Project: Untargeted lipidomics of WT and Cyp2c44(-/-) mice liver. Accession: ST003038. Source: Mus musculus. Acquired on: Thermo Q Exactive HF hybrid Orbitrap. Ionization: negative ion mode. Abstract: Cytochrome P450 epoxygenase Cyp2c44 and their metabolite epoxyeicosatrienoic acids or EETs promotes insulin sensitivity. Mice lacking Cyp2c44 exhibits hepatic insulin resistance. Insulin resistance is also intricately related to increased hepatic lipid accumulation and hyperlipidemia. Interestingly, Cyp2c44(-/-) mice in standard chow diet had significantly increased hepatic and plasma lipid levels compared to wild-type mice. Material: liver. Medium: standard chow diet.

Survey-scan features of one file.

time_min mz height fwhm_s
7.71 509.4578 4.7e6 4
7.71 814.5036 4.4e6 5
7.71 572.4354 4.0e6 5
7.71 892.5720 2.5e6 6
7.71 894.5869 2.2e6 9
7.71 896.5456 2.0e6 4
7.72 560.4355 2.8e7 4
7.72 854.4989 2.4e7 4
7.72 826.5619 2.9e6 5
7.74 699.4329 9.0e6 5
7.74 683.4380 6.0e6 5
7.76 769.5038 1.1e7 6
7.76 778.5040 9.7e6 6
7.76 689.4043 1.8e6 4
7.77 604.4619 4.9e7 4
7.77 869.5346 4.3e6 6
7.77 846.5871 2.8e6 10
7.77 754.5039 2.1e6 6
7.77 862.5827 2.0e6 10
7.79 872.5461 7.2e6 6
7.79 804.5198 5.8e6 6
7.79 905.5195 4.6e6 6
7.79 780.5175 4.0e6 6
7.79 808.4938 3.9e6 5
7.79 806.5344 3.3e6 8
7.79 818.5564 2.3e6 10
7.79 633.4371 1.8e6 8
7.81 901.5458 9.8e6 5
7.81 870.5871 2.2e6 13
7.81 844.5700 2.0e6 7
7.83 922.5613 5.3e6 5
7.83 691.5159 1.4e6 5
7.85 830.4987 1.7e7 6
7.85 866.5562 4.1e6 7
7.85 864.5409 1.7e6 4
7.87 819.5196 3.4e7 4
7.87 574.4511 2.3e7 7
7.87 842.5561 4.9e6 4
7.87 681.4223 2.7e6 9
7.89 784.4936 1.3e7 6
7.89 845.5342 1.4e6 7
7.91 618.4772 1.2e7 6
7.91 881.5195 7.2e6 7
7.91 782.5349 2.3e6 11
7.92 855.5036 8.7e6 5
7.92 806.4987 5.1e6 5
7.92 834.5090 5.0e6 5
7.92 565.5204 2.2e6 6
7.95 898.5614 2.2e7 5
7.95 798.5304 6.5e6 8
7.95 616.4617 2.0e6 8
7.95 776.4886 1.7e6 5
7.95 577.5201 1.4e6 6
7.95 579.5359 1.4e6 5
7.96 822.5321 1.1e7 6
7.96 507.4785 7.9e6 5
7.96 795.5196 6.0e6 5
7.96 734.4776 4.6e6 5
7.98 848.5456 5.2e7 6
7.98 824.5459 4.0e7 4
7.98 901.5445 3.8e6 4
7.98 780.4830 3.0e6 4
7.98 537.4893 2.9e6 6
8.04 874.5614 9.9e7 5
8.04 816.5195 2.0e7 5
8.04 810.5089 1.5e7 5
8.04 769.5033 1.4e7 5
8.04 771.5176 7.9e6 5
8.04 842.5339 5.0e6 4
8.06 881.5187 2.4e7 6
8.06 652.4560 1.9e6 5
8.06 870.5876 1.8e6 6
8.08 760.4933 7.5e7 6
8.08 736.4932 9.6e6 5
8.08 907.5347 2.9e6 5
8.08 734.4775 1.8e6 5
8.08 521.4941 1.6e6 5
8.10 790.5039 1.1e7 4
8.10 588.4666 1.1e7 4
8.10 900.5765 2.1e6 7
8.12 806.4988 8.0e7 4
8.12 832.5138 8.5e6 4
8.12 804.5198 1.7e6 6
8.13 786.5092 5.4e7 6
8.13 836.5456 9.7e6 4
8.13 632.4929 2.0e6 6
8.13 719.5351 2.0e6 4
8.13 782.5356 1.5e6 4
8.15 850.5612 7.3e7 4
8.15 774.5304 8.9e6 6
8.15 820.5138 6.9e6 4
8.15 745.5509 4.7e6 6
8.15 862.5606 3.5e6 4
8.15 818.5324 3.0e6 4
8.15 846.5302 1.7e6 4
8.19 857.5191 1.3e8 5
8.19 824.5462 5.9e7 5
8.19 883.5344 5.0e7 6
8.19 800.5460 4.2e7 8
8.19 673.5050 2.3e6 5
8.21 736.4932 1.7e7 5
8.21 768.5185 1.9e6 5
8.21 812.5249 1.6e6 4
8.21 766.5036 1.4e6 5
8.23 826.5608 9.6e7 5
8.23 769.5003 1.8e6 7
8.25 782.4989 2.0e7 4
8.25 812.5471 7.0e6 3
8.25 808.5144 5.9e6 4
8.25 748.4929 5.5e6 4
8.25 838.5614 3.7e6 4
8.25 607.5673 2.0e6 4
8.25 796.5146 1.4e6 4
8.25 822.5315 1.3e6 4
8.26 833.5202 9.5e6 4
8.26 774.5064 2.1e6 4
8.28 876.5761 1.9e7 8
8.32 850.5616 1.4e8 8
8.32 745.5038 2.2e6 6
8.34 736.4934 8.7e6 5
8.34 878.5844 3.5e6 9
8.34 733.5512 1.5e6 5
8.36 738.5085 1.6e7 4
8.36 808.5149 9.1e6 4
8.36 859.5340 9.1e6 5
8.36 790.5402 6.1e6 5
8.36 712.4929 5.7e6 5
8.36 814.5622 4.6e6 4
8.36 871.5341 3.9e6 5
8.36 844.5515 3.6e6 4
8.36 885.5479 2.5e6 5
8.36 750.5083 1.5e6 5
8.38 852.5716 3.9e7 9
8.38 864.5761 3.5e6 8
8.40 826.5617 1.4e8 6
8.44 762.5090 9.3e7 9
8.44 788.5247 2.4e7 9
8.44 909.5504 1.1e7 5
8.44 776.5457 8.9e6 5
8.44 1544.0712 5.1e6 4
8.44 1526.0238 2.5e6 4
8.44 820.5508 2.4e6 5
8.44 1570.0862 1.8e6 4
8.48 802.5612 8.5e7 7
8.48 834.5294 2.0e7 5
8.48 1520.0711 4.8e6 6
8.48 1560.1230 4.0e6 6
8.48 747.5668 3.8e6 6
8.54 885.5505 9.2e7 6
8.54 852.5767 2.4e6 5
8.56 829.5801 9.6e6 4
8.56 1504.0373 1.6e6 4
8.56 1523.0871 1.4e6 5
8.58 738.5091 5.0e7 4
8.58 840.5762 4.0e6 4
8.58 797.6053 2.5e6 3
8.58 1572.1021 1.4e6 4
8.59 878.5929 5.9e7 6
8.59 810.5299 4.8e7 5
8.59 861.5510 2.8e7 4
8.59 746.5135 1.5e7 6
8.59 773.5340 1.4e7 5
8.59 776.5229 6.0e6 4
8.59 772.5293 3.0e6 4
8.61 740.5238 7.0e7 6
8.61 764.5235 4.4e7 9
8.61 786.5298 2.2e7 4
8.61 911.5655 6.0e6 4
8.61 848.5453 4.1e6 4
8.61 799.5503 3.7e6 3
8.61 1548.1021 3.0e6 4
8.61 826.5658 1.4e6 6
8.63 714.5085 1.6e8 4
8.63 887.5656 8.8e7 4
8.63 899.5656 1.2e7 4
8.63 816.5774 1.0e7 4
8.63 1430.0250 2.5e6 4
8.63 1456.0397 1.7e6 4
8.63 1480.0382 1.4e6 4
8.65 880.6023 1.1e7 8
8.65 568.4943 1.6e6 4
8.65 1524.1023 1.5e6 4
8.65 842.5933 1.4e6 4
8.67 854.5926 1.1e8 6
8.67 748.5281 5.7e6 7
8.67 752.5242 4.1e6 4
8.69 722.5136 7.3e6 4
8.69 816.5555 2.0e6 3
8.70 804.5768 6.3e7 6
8.70 1564.1543 2.2e6 5
8.72 778.5624 1.1e7 5
8.72 1550.1181 3.3e6 5
8.74 790.5407 6.4e7 6
8.74 1576.1335 3.1e6 5
8.74 1590.1687 1.8e6 5
8.76 830.5926 9.1e7 5
8.76 913.5823 1.5e6 6
8.79 582.5103 1.6e7 5
8.79 1552.1325 4.8e6 5
8.79 775.5970 4.3e6 5
8.80 766.5403 1.7e8 6
8.80 856.6080 1.6e7 6
8.80 1534.0871 9.9e6 5
8.80 1578.1456 1.8e6 7
8.82 788.5448 6.2e6 6
8.82 868.6081 1.9e6 6
8.82 1484.0718 1.7e6 4
8.84 716.5244 1.8e7 6
8.84 774.5442 7.3e6 4
8.84 1510.0871 4.8e6 4
8.84 1185.7362 3.2e6 6
8.84 906.6240 2.4e6 6
8.84 805.5566 1.3e6 4
8.86 742.5407 1.2e8 4
8.86 1486.0862 4.6e6 4
8.88 768.5543 4.9e7 6
8.88 776.5600 1.0e7 6
8.88 844.6085 9.0e6 5
8.88 790.5981 5.1e6 5
8.88 633.6192 4.1e6 6
8.88 777.6124 1.6e6 6
8.88 908.6379 1.5e6 6
8.88 663.6299 1.4e6 6
8.90 750.5454 4.5e7 5
8.90 780.5551 1.4e7 6
8.90 764.5829 5.3e6 5
8.90 730.5406 4.1e6 6
8.90 584.5261 3.8e6 5
8.90 789.6135 3.2e6 5
8.90 870.6237 1.3e6 6
8.92 818.5714 1.7e7 5
8.92 882.6238 1.6e7 5
8.92 596.5262 1.9e6 5
8.92 816.6131 1.4e6 6
8.94 832.6085 9.3e7 5
8.94 700.5293 6.8e6 5
8.94 756.5558 6.6e6 6
8.96 806.5932 2.4e7 4
8.96 726.5453 9.7e6 4
8.96 702.5437 2.9e6 4
8.96 812.5824 1.7e6 4
8.98 794.5721 3.4e7 7
8.98 858.6236 2.3e7 6
8.98 855.6607 1.8e7 6
8.98 728.5600 5.0e6 6
8.98 663.5210 3.3e6 6
8.98 637.5053 2.0e6 4
8.98 842.5920 1.7e6 4
8.99 829.6453 2.9e7 6
8.99 816.5773 2.0e6 4
8.99 1187.7519 1.9e6 4
8.99 828.5933 1.7e6 4
9.01 744.5563 4.8e7 5
9.01 803.6292 4.3e7 5
9.01 662.5733 5.6e6 5
9.01 885.6408 1.3e6 10
9.03 770.5719 2.4e7 7
9.03 802.5769 7.4e6 5
9.03 718.5403 4.6e6 5
9.05 610.5418 2.7e7 5
9.05 636.5574 1.1e7 5
9.05 778.5769 1.1e7 8
9.05 875.6871 5.1e6 6
9.05 688.5891 4.6e6 6
9.05 846.6238 4.1e6 5
9.05 800.6275 1.7e6 5
9.05 745.7085 1.6e6 5
9.05 820.6105 1.5e6 5
9.05 733.7085 1.4e6 8
9.05 747.7237 1.3e6 5
9.07 804.5907 6.2e6 6
9.07 797.5894 1.7e6 10
9.07 868.6455 1.3e6 4
9.08 843.6609 3.2e7 6
9.08 849.6708 5.1e6 4
9.08 705.6773 4.1e6 6
9.10 817.6458 5.5e7 4
9.10 675.6662 1.0e7 5
9.10 792.6148 3.2e6 4
9.10 758.5719 2.1e6 5
9.12 860.6400 1.1e7 4
9.12 612.5576 7.6e6 3
9.12 676.5892 7.1e6 4
9.12 780.5906 3.9e6 9
9.12 1024.7387 3.3e6 5
9.12 910.6556 1.6e6 5
9.14 624.5576 1.4e7 4
9.14 650.5732 8.3e6 5
9.14 728.5611 6.7e6 4
9.14 689.5366 6.2e6 3
9.14 834.6252 4.4e6 4
9.14 719.6933 2.8e6 4
9.14 886.6557 2.3e6 5
9.14 689.6818 2.1e6 3
9.14 656.5838 1.8e6 4
9.14 775.7555 1.4e6 4
9.16 857.6765 1.0e8 6
9.16 730.5754 3.6e6 6
9.16 665.5369 3.2e6 5
9.16 639.5211 2.3e6 5
9.16 754.5771 1.7e6 6
9.18 798.6039 1.8e6 7
9.20 772.5869 4.9e6 6
9.22 831.6616 1.4e8 6
9.22 771.6319 1.8e6 6
9.24 690.6042 3.8e7 6
9.24 1000.7395 1.5e6 5
9.24 1026.7541 1.5e6 5
9.24 854.6723 1.4e6 6
9.26 664.5887 6.8e7 6
9.26 638.5730 4.0e7 5
9.26 828.6596 9.0e6 5
9.26 743.6080 2.0e6 5
9.28 877.7023 4.1e6 5
9.28 871.6915 2.1e6 5
9.28 747.7245 1.9e6 7
9.29 845.6768 1.0e8 4
9.29 717.7135 6.6e6 6
9.31 710.6311 5.0e6 6
9.31 888.6708 1.4e6 4
9.33 678.6043 4.6e7 6
9.33 684.6147 5.9e6 5
9.33 842.6751 3.1e6 5
9.33 758.6060 2.2e6 5
9.33 1028.7704 1.6e6 8
9.33 731.7293 1.5e6 5
9.35 652.5888 5.4e7 5
9.37 859.6924 1.3e8 6
9.37 799.6648 1.5e6 6
9.41 692.6199 2.7e8 5
9.41 856.6898 5.5e6 6
9.41 682.5924 2.8e6 5
9.41 1507.3144 2.6e6 3
9.41 1509.3214 1.6e6 5
9.41 760.6088 1.6e6 5
9.41 646.6099 1.6e6 5
9.41 1342.2498 1.4e6 3
9.43 666.6049 3.9e8 6
9.43 1288.2116 6.5e6 3
9.43 1314.2272 5.9e6 5
9.43 789.7712 3.7e6 5
9.43 656.5769 3.0e6 6
9.43 620.5950 2.8e6 5
9.43 698.6303 1.9e6 6
9.43 771.6395 1.6e6 6
9.43 734.5921 1.6e6 6
9.43 1481.2990 1.4e6 5
9.45 1445.9515 7.7e6 6
9.45 873.7080 6.3e6 6
9.45 1004.7705 1.6e6 4
9.47 1495.9670 8.8e6 4
9.47 759.7607 6.1e6 4
9.47 696.6416 1.3e6 6
9.48 706.6358 4.8e6 5
9.48 1471.9663 4.8e6 5
9.48 712.6463 4.8e6 5
9.50 680.6201 1.1e8 5
9.50 1421.9528 9.7e6 5
9.55 1447.9670 5.0e7 7
9.55 723.4794 3.1e6 5
9.58 1473.9804 7.4e6 5
9.58 831.8179 1.3e6 6
9.60 694.6360 2.0e8 5
9.60 801.8077 4.9e6 6
9.60 684.6084 1.4e6 5
9.60 648.6256 1.3e6 5
9.62 1423.9678 4.5e6 6
9.64 1449.9816 4.1e7 6
9.64 1475.9957 9.5e6 6
9.64 708.6512 4.7e6 6
9.64 724.4870 2.0e6 5
9.74 1453.0005 1.1e7 6
9.74 1478.0071 4.6e6 11
9.74 1425.9841 3.2e6 5
9.74 843.8548 1.5e6 5
12.19 248.9609 2.7e6 8
12.19 316.9488 2.4e6 8
12.19 384.9364 1.7e6 8
